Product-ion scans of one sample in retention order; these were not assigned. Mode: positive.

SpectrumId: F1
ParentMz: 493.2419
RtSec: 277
MZ: [493.238, 491.263, 491.298, 219.136, 285.064, 179.006, 83.053, 419.275, 491.218, 469.067, 442.038, 455.259, 237.089, 436.166, 124.043, 194.156, 397.209, 449.292, 95.084, 127.110, 135.117, 477.290, 105.033, 323.057, 491.342, 167.142, 212.118, 305.154]
relInt: [100, 25, 20, 14, 14, 12, 11, 11, 11, 10, 10, 10, 9, 9, 9, 9, 9, 9, 8, 8, 8, 8, 8, 8, 8, 8, 8, 8]

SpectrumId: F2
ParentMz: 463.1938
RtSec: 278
MZ: [463.196, 347.110, 461.255, 461.297, 348.118, 347.065, 181.125, 183.051, 241.187, 373.205, 322.195, 146.064, 233.082, 404.696, 460.269, 161.189, 311.090, 224.166, 235.098, 307.087, 146.105, 460.343, 259.049, 285.107, 203.064, 239.094, 397.079, 197.015]
relInt: [100, 9, 7, 6, 5, 3, 3, 3, 3, 3, 3, 3, 3, 3, 3, 2, 2, 2, 2, 2, 2, 2, 2, 2, 2, 2, 2, 2]

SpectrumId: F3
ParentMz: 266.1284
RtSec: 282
MZ: [182.034, 238.101, 140.006, 163.008, 237.066, 191.037, 208.997, 219.061, 89.025, 210.072, 173.081, 154.006, 247.145, 149.012, 211.066, 168.036, 201.046, 114.007, 225.064, 190.983, 238.067, 183.037, 201.023, 221.079, 126.010, 145.092, 247.050, 144.983]
relInt: [100, 70, 62, 57, 53, 44, 39, 39, 39, 32, 30, 26, 23, 21, 20, 18, 16, 15, 15, 15, 13, 12, 12, 11, 10, 10, 10, 10]

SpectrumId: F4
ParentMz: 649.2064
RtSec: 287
MZ: [337.105, 335.090, 338.107, 335.222, 336.095, 337.045]
relInt: [100, 17, 12, 5, 4, 4]

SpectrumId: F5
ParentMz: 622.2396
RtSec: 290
MZ: [337.103, 338.106, 619.394, 619.354, 431.259, 171.106, 583.368, 337.160, 335.219, 338.235, 381.188, 619.306, 227.125, 207.099, 575.107, 620.400, 335.099, 620.346, 226.127, 245.162, 435.197, 109.066, 163.074]
relInt: [100, 24, 12, 6, 4, 4, 4, 4, 4, 4, 4, 4, 4, 4, 4, 4, 3, 3, 3, 3, 3, 3, 3]

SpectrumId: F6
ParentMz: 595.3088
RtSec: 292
MZ: [595.312, 307.097, 593.328, 337.106, 379.221, 308.098, 593.257, 117.090, 179.098, 309.098, 592.331, 147.083, 307.146, 309.180, 162.141, 592.395, 557.174, 286.150, 159.085, 209.081, 281.101, 409.226, 210.088, 231.091, 245.127, 313.123, 495.221, 366.943]
relInt: [100, 63, 38, 17, 15, 14, 14, 13, 13, 13, 13, 12, 12, 12, 12, 11, 11, 11, 10, 10, 10, 10, 10, 10, 10, 10, 10, 10]

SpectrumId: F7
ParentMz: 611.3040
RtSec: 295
MZ: [611.310, 423.202, 609.331, 227.133, 365.130, 437.220, 367.213, 139.040, 125.104, 233.176, 424.207, 575.371, 375.305, 295.199, 379.232, 165.093, 337.105, 451.241, 608.310, 244.056, 177.128, 155.078, 267.164, 303.162, 423.159, 445.129, 454.175, 231.019]
relInt: [100, 14, 14, 9, 7, 7, 5, 5, 5, 5, 5, 4, 4, 4, 4, 4, 4, 4, 4, 4, 4, 3, 3, 3, 3, 3, 3, 3]

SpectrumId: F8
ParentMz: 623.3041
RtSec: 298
MZ: [623.308, 621.416, 337.102, 209.078, 369.193, 436.210, 171.101, 227.121, 189.113, 582.862, 313.134, 168.104, 455.976, 337.015, 533.247, 246.128, 239.122, 312.046, 457.172, 283.140, 576.770, 149.129, 198.084, 229.081, 471.263, 529.124, 546.369, 600.777]
relInt: [100, 34, 17, 11, 11, 9, 9, 9, 8, 8, 7, 7, 7, 6, 6, 6, 5, 5, 5, 5, 5, 5, 5, 5, 5, 5, 5, 5]

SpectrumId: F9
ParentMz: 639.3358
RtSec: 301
MZ: [639.337, 637.377, 620.354, 637.342, 636.433, 636.370, 229.140, 210.911, 338.027, 516.165, 539.115, 190.137, 262.908, 273.127, 425.841, 636.318, 107.897, 163.110, 223.133, 347.105, 495.679, 259.194, 623.365, 637.449, 163.073, 327.150, 537.252, 129.092]
relInt: [100, 26, 23, 22, 22, 16, 13, 12, 11, 11, 11, 10, 10, 10, 10, 10, 10, 10, 10, 10, 10, 9, 9, 9, 9, 9, 9, 9]

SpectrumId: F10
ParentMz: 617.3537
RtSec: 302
MZ: [429.249, 125.094, 599.345, 387.234, 581.325, 355.206, 261.100, 601.341, 138.981, 227.130, 337.099, 412.245, 379.216, 599.307, 121.096, 157.086, 303.197, 318.196, 523.367, 303.108, 326.143, 188.119, 203.064, 568.776, 614.294, 97.069, 189.852, 257.138]
relInt: [100, 58, 46, 31, 30, 25, 24, 19, 18, 18, 18, 18, 18, 18, 16, 16, 16, 16, 16, 16, 16, 15, 15, 15, 15, 14, 14, 14]

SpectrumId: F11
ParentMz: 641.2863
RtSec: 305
MZ: [641.282, 227.131, 453.180, 471.189, 245.072, 337.105, 639.339, 227.058, 263.081, 213.112, 200.127, 638.412, 171.105, 472.186, 376.073, 436.227, 228.134, 229.062, 415.178, 335.158, 442.662, 535.192, 219.180, 438.900, 471.084, 139.128, 173.066, 353.019]
relInt: [100, 31, 22, 15, 14, 13, 10, 9, 8, 6, 6, 6, 6, 6, 6, 6, 6, 6, 6, 5, 5, 5, 5, 5, 5, 5, 5, 5]

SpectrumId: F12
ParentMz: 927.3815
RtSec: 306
MZ: [927.383, 867.361, 923.019, 924.020, 305.186, 868.364, 169.100, 365.218, 567.260, 748.333, 507.239, 366.215, 808.335, 143.085, 747.315, 687.300, 155.085, 167.086, 425.232, 627.275, 807.330, 809.337, 869.364, 166.070, 448.231, 923.428, 199.113, 221.142]
relInt: [100, 13, 11, 6, 6, 5, 4, 4, 4, 3, 3, 3, 3, 2, 2, 2, 2, 2, 2, 2, 2, 2, 2, 2, 2, 2, 2, 2]

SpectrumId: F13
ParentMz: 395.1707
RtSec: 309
MZ: [395.165, 393.215, 393.258, 93.072, 303.139, 195.120, 124.051, 137.061, 83.011, 83.089, 168.099, 215.094, 335.218, 355.754, 146.091, 167.109, 203.066, 261.164, 370.231, 137.098, 376.286, 155.069, 332.030, 381.319, 393.134, 112.080, 179.032, 357.189]
relInt: [100, 22, 18, 17, 14, 13, 13, 12, 11, 10, 10, 10, 9, 9, 9, 9, 9, 9, 9, 9, 9, 8, 8, 8, 8, 8, 8, 8]

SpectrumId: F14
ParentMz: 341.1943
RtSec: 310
MZ: [341.192, 163.076, 105.034, 339.106, 164.079, 339.251, 285.127, 277.213, 279.878, 130.085, 339.178, 214.092, 269.141, 324.224, 128.082, 308.285, 316.125, 317.129, 147.081, 151.110, 286.135, 311.177, 323.254, 161.130, 162.964, 186.225, 242.018, 84.994]
relInt: [100, 89, 20, 11, 11, 10, 8, 7, 6, 6, 6, 5, 5, 5, 5, 5, 5, 4, 4, 4, 4, 4, 4, 4, 4, 4, 4, 4]

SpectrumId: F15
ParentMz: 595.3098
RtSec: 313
MZ: [595.307, 593.318, 407.199, 311.124, 593.254, 463.243, 275.204, 313.118, 171.104, 382.128, 369.227, 462.251, 363.988, 165.069, 376.247, 578.582, 148.083, 211.097, 265.221, 337.111, 411.256, 477.707, 277.099, 592.375, 250.094, 269.137, 261.127, 287.147]
relInt: [100, 16, 9, 7, 6, 6, 6, 6, 5, 5, 5, 5, 4, 4, 4, 4, 4, 4, 4, 4, 4, 4, 4, 4, 4, 4, 4, 4]

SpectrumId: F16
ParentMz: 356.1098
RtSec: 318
MZ: [149.060, 356.110, 105.034, 215.021, 311.082, 179.000, 197.011]
relInt: [100, 35, 18, 8, 5, 4, 3]

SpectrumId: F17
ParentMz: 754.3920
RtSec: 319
MZ: [440.277, 299.259, 441.209, 441.282, 300.264, 422.265, 337.106, 268.264, 379.225, 442.213, 216.062, 442.286]
relInt: [100, 56, 22, 20, 12, 9, 9, 6, 4, 4, 3, 3]

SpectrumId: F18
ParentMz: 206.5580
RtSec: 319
MZ: [105.033, 197.014, 204.059, 179.002, 195.053, 160.994, 150.061, 162.991, 151.990, 135.080, 204.015, 179.977, 107.037, 148.088, 106.035, 165.116, 77.039, 150.983, 168.988, 95.051, 199.026, 180.006]
relInt: [100, 20, 14, 13, 11, 11, 7, 6, 6, 6, 5, 5, 4, 4, 4, 4, 4, 4, 4, 3, 3, 3]

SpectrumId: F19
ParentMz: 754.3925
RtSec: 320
MZ: [440.276, 299.258, 441.281, 441.207, 300.260, 422.266, 149.060, 337.106, 268.262, 379.221, 442.282, 442.207]
relInt: [100, 55, 27, 17, 14, 12, 7, 7, 6, 5, 5, 4]

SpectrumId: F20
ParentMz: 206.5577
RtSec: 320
MZ: [105.033, 195.053, 197.012, 204.055, 165.109, 196.122, 166.114, 178.999, 95.048, 169.000, 182.987, 166.092, 160.990, 195.031, 123.082, 161.136, 182.127, 83.062, 195.127, 124.085, 166.024, 167.097, 194.952, 148.079, 162.983]
relInt: [100, 29, 29, 23, 17, 16, 11, 11, 7, 7, 7, 6, 6, 6, 6, 6, 6, 5, 5, 5, 4, 4, 4, 4, 4]

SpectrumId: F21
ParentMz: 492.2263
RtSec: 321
MZ: [334.097, 149.060, 475.105, 105.034, 215.024, 335.101, 197.012, 371.084, 336.091, 179.004]
relInt: [100, 22, 11, 9, 8, 8, 6, 4, 4, 3]

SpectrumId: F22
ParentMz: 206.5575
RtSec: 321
MZ: [105.033, 197.012, 179.000, 195.051, 106.038, 199.898, 196.131, 150.982, 137.079, 165.110, 148.085, 107.041, 160.995, 84.950, 105.002, 119.017, 204.035, 84.036]
relInt: [100, 32, 22, 21, 16, 10, 10, 9, 8, 8, 8, 7, 7, 6, 6, 6, 5, 5]

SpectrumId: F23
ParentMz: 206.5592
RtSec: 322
MZ: [105.033, 165.113, 195.050, 204.054, 197.015, 160.989, 179.001, 202.015, 162.009, 198.022, 81.034, 77.030, 148.089, 166.111, 105.006, 202.153, 83.057, 124.086, 166.097, 176.999, 150.986, 164.969, 198.090]
relInt: [100, 51, 23, 22, 18, 12, 12, 10, 9, 9, 9, 8, 8, 7, 7, 7, 7, 7, 7, 6, 6, 5, 5]

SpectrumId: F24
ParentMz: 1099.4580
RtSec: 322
MZ: [1099.456, 1039.435, 919.409, 920.402, 859.376, 979.411, 1040.450, 167.085, 477.264, 193.101, 233.130, 537.298, 207.116, 225.130, 538.297, 243.117, 1041.438, 716.238, 155.089, 181.099, 740.322, 1096.517, 291.133, 621.289, 679.318, 399.262, 408.058, 860.372]
relInt: [100, 7, 7, 5, 4, 4, 3, 3, 3, 3, 3, 3, 3, 3, 3, 2, 2, 2, 2, 2, 2, 2, 2, 2, 2, 2, 2, 2]

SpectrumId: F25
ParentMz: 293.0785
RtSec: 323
MZ: [293.076, 149.061, 291.156, 291.194, 277.217, 105.069, 239.115, 77.042, 139.065, 179.144, 228.115, 204.056, 107.084, 282.128, 125.093, 151.001, 274.187, 139.114, 194.051, 273.226, 178.993, 181.127, 151.076, 205.001]
relInt: [100, 40, 21, 20, 13, 12, 12, 11, 11, 9, 9, 8, 8, 8, 7, 7, 7, 7, 6, 6, 6, 6, 6, 6]

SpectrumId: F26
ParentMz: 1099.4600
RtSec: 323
MZ: [1099.453, 1039.437, 859.365, 799.356, 919.395, 800.351, 979.414, 679.312, 1040.424, 357.223, 169.099, 231.121, 980.413, 440.280, 207.114, 920.399, 233.128, 739.339, 193.100, 143.081, 166.077, 213.135, 399.231, 860.359, 1040.342, 537.293, 183.117, 1095.489]
relInt: [100, 14, 10, 8, 7, 7, 7, 5, 5, 4, 4, 4, 4, 4, 4, 4, 4, 3, 3, 3, 3, 3, 3, 3, 3, 3, 3, 3]

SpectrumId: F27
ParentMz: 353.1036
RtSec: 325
MZ: [233.079, 353.101, 234.084]
relInt: [100, 61, 6]

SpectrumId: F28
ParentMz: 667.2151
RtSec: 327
MZ: [337.104, 338.108, 353.101, 339.249, 373.225, 233.079, 355.214, 664.336]
relInt: [100, 24, 12, 9, 7, 7, 3, 3]

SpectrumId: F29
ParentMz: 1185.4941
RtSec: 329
MZ: [1185.493, 1125.464, 1065.453, 1005.429, 1126.482, 1066.447, 945.411, 885.382, 705.334, 195.114, 1067.452, 503.278, 183.115, 683.342, 563.285, 623.324, 825.369, 1127.505, 1128.485, 271.143, 563.330, 133.084, 837.741, 1006.439, 1127.464, 169.098, 721.430, 766.347]
relInt: [100, 12, 8, 7, 6, 5, 4, 4, 4, 3, 3, 3, 3, 3, 3, 3, 3, 3, 3, 2, 2, 2, 2, 2, 2, 2, 2, 2]

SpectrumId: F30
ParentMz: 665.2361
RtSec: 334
MZ: [351.121, 337.105, 352.124, 338.109, 353.125, 663.329, 663.383]
relInt: [100, 49, 24, 12, 5, 4, 3]

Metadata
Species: Homo sapiens
Mass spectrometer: maXis
Preparation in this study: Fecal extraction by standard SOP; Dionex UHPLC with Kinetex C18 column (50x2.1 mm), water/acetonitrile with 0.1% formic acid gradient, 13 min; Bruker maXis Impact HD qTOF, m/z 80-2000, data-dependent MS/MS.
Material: feces
Project: Danone fermentation study
